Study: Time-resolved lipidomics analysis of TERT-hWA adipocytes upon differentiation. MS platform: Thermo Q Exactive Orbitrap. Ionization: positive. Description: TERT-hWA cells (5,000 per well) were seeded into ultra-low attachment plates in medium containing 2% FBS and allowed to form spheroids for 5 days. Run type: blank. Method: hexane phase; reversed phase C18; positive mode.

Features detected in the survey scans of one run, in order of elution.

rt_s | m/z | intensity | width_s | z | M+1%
1667 | 284.2222 | 4.5e4 | 66 | - | -
1667 | 369.2979 | 4.3e4 | 24 | - | -
1669 | 546.3434 | 1.6e5 | 525 | - | -
1669 | 344.2279 | 1.1e5 | 1019 | - | -
1669 | 322.8685 | 9.3e4 | 214 | - | -
1669 | 274.1646 | 6.6e4 | 630 | - | -
1669 | 415.3167 | 6.6e4 | 151 | - | -
1669 | 485.3596 | 6.1e4 | 251 | - | -
1669 | 309.1313 | 4.6e4 | 21 | - | -
1669 | 555.1773 | 4.5e4 | 82 | - | -
1672 | 269.2478 | 1.5e5 | 971 | - | -
1672 | 305.2529 | 1.4e5 | 477 | - | -
1672 | 370.1290 | 1.3e5 | 735 | - | -
1672 | 332.9993 | 7.7e4 | 786 | - | -
1672 | 368.2920 | 6.6e4 | 355 | - | -
1672 | 464.2927 | 5.3e4 | 167 | - | -
1672 | 297.1688 | 5.3e4 | 296 | - | -
1672 | 293.8687 | 5.2e4 | 85 | - | -
1672 | 365.3460 | 4.8e4 | 50 | - | -
1672 | 493.8941 | 4.4e4 | 19 | - | -
1672 | 444.8778 | 4.2e4 | 24 | - | -
1675 | 338.2323 | 8.4e4 | 592 | - | -
1675 | 321.2406 | 6.9e4 | 584 | - | -
1675 | 290.2845 | 6.5e4 | 1306 | - | -
1675 | 666.6877 | 6.5e4 | 259 | - | -
1675 | 371.1014 | 5.9e4 | 148 | - | -
1675 | 378.8305 | 5.4e4 | 122 | - | -
1675 | 355.2821 | 5.0e4 | 26 | - | -
1677 | 252.9975 | 1.2e5 | 581 | - | -
1677 | 389.3463 | 6.1e4 | 291 | - | -
1677 | 311.1843 | 5.6e4 | 339 | - | -
1677 | 402.3580 | 5.0e4 | 106 | - | -
1677 | 369.1890 | 3.8e4 | 24 | - | -
1680 | 425.9068 | 5.7e4 | 167 | - | -
1680 | 379.2526 | 5.7e4 | 69 | - | -
1680 | 264.8528 | 5.5e4 | 241 | - | -
1680 | 385.1543 | 4.9e4 | 18 | - | -
1682 | 493.4450 | 5.9e4 | 196 | - | -
1682 | 585.3761 | 4.9e4 | 69 | - | -
1682 | 407.8464 | 4.5e4 | 18 | - | -
